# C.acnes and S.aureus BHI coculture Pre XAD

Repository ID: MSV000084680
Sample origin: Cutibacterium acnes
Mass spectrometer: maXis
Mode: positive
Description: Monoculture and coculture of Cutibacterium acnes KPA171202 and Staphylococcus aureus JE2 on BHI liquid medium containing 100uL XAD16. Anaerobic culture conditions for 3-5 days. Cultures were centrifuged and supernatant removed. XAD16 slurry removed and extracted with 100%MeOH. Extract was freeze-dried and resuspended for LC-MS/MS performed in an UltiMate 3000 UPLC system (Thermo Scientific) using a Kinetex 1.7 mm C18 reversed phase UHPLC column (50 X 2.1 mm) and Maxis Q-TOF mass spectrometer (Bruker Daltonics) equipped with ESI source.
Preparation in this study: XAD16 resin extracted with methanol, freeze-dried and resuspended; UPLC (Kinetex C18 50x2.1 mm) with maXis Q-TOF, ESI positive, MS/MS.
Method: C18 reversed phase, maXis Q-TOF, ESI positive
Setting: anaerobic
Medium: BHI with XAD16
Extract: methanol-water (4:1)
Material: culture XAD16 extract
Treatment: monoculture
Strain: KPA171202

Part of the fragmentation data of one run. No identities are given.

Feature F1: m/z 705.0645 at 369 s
209.0905   5 / 226.1541   26 / 245.1134   100 / 246.1171   10 / 254.1503   16 / 296.1965   4 / 308.1960   6 / 342.1819   16 / 391.2302   4 / 409.2469   4 / 427.2682   5 / 455.2658   14 / 472.2893   5 / 537.3024   5 / 583.3221   32 / 584.3254   12 / 638.3510   13 / 639.3560   4

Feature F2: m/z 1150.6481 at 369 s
225.1600   13 / 322.2104   6 / 342.1789   15 / 344.1803   21 / 455.2628   23 / 456.2668   8 / 472.2387   12 / 555.3300   7 / 583.3239   100 / 584.3276   41 / 585.3357   10 / 679.4186   6 / 807.4749   32 / 808.4729   20 / 926.4986   71 / 927.5092   40 / 928.5122   9 / 1150.6442   20

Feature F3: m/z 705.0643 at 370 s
197.1282   5 / 226.1544   29 / 244.1293   5 / 245.1127   100 / 246.1165   13 / 254.1494   18 / 296.1970   5 / 308.1965   7 / 342.1795   14 / 409.2433   4 / 427.2694   5 / 455.2645   10 / 472.2921   5 / 537.3025   5 / 583.3231   29 / 584.3256   10 / 620.3364   5 / 638.3525   9

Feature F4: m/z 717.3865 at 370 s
169.1323   10 / 226.1558   6 / 245.1131   100 / 246.1163   12 / 296.1961   6 / 310.1392   10 / 342.1805   8 / 381.2144   17 / 409.2073   38 / 410.2121   6 / 455.2657   12 / 480.2805   10 / 508.2777   37 / 509.2776   11 / 583.3243   39 / 584.3281   10 / 607.3475   12 / 608.3483   6

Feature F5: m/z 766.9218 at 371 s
169.1321   22 / 227.1008   48 / 244.1338   20 / 247.1245   16 / 310.1401   23 / 342.1798   18 / 344.1813   100 / 345.1838   18 / 381.2091   31 / 409.2081   73 / 410.2099   20 / 455.2618   21 / 480.2749   26 / 508.2753   94 / 509.2756   24 / 583.3239   67 / 584.3297   21 / 607.3438   40

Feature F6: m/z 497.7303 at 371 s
116.0718   100 / 133.0853   16 / 136.0759   38 / 185.0579   15 / 229.1538   29 / 230.0751   14 / 233.1282   34 / 233.1642   14 / 244.0918   31 / 248.0878   27 / 261.1264   15 / 262.1028   16 / 331.1274   13 / 342.0978   14 / 359.1177   43 / 409.1709   13 / 456.1682   15 / 478.1913   15

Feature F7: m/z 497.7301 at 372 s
116.0698   100 / 120.0803   28 / 133.0885   16 / 136.0749   70 / 229.1570   34 / 231.0609   18 / 233.1258   65 / 244.0934   43 / 248.0855   18 / 261.1234   29 / 279.1339   16 / 331.1268   15 / 342.0898   20 / 359.1209   31 / 360.1189   20 / 443.1596   15 / 461.1647   18 / 478.1964   19

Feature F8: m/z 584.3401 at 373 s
98.0984   7 / 133.0837   9 / 165.0668   5 / 183.1496   11 / 197.1633   30 / 211.1421   10 / 217.1363   5 / 225.1596   16 / 229.1554   7 / 231.1222   18 / 244.1259   6 / 245.1260   5 / 259.1203   7 / 263.1386   100 / 264.1422   14 / 360.1932   77 / 361.1962   22 / 558.0120   10

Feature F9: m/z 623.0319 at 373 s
269.9365   5 / 289.9422   7 / 329.9592   5 / 331.9515   10 / 351.9572   8 / 353.9516   5 / 393.9691   23 / 413.9750   14 / 415.9701   16 / 455.9852   22 / 457.9816   5 / 475.9905   23 / 477.9879   43 / 478.9857   5 / 540.0037   94 / 541.0082   12 / 558.0148   32 / 623.0306   100

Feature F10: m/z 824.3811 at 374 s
212.1021   17 / 217.0821   11 / 229.1543   100 / 230.1584   13 / 275.1006   7 / 288.1177   11 / 358.1384   7 / 376.1511   14 / 440.2496   57 / 441.2513   18 / 445.1667   7 / 473.1669   18 / 491.1769   65 / 492.1790   16 / 534.2188   23 / 562.2128   29 / 563.2178   10 / 647.3053   15

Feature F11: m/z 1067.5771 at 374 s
226.1573   11 / 245.1131   100 / 246.1154   9 / 254.1523   14 / 280.2019   8 / 360.1938   6 / 373.1760   17 / 440.2537   9 / 455.2616   6 / 486.2690   6 / 537.3051   6 / 583.3209   29 / 584.3276   14 / 638.3527   7 / 827.4271   32 / 828.4302   19 / 907.4911   7 / 941.5179   10

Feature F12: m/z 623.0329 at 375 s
269.9350   4 / 289.9405   8 / 291.9415   5 / 331.9550   12 / 351.9604   10 / 353.9565   5 / 393.9703   20 / 413.9764   14 / 415.9716   14 / 455.9877   18 / 457.9815   5 / 475.9938   20 / 477.9897   37 / 478.9893   5 / 540.0056   100 / 541.0084   12 / 558.0157   33 / 623.0316   85
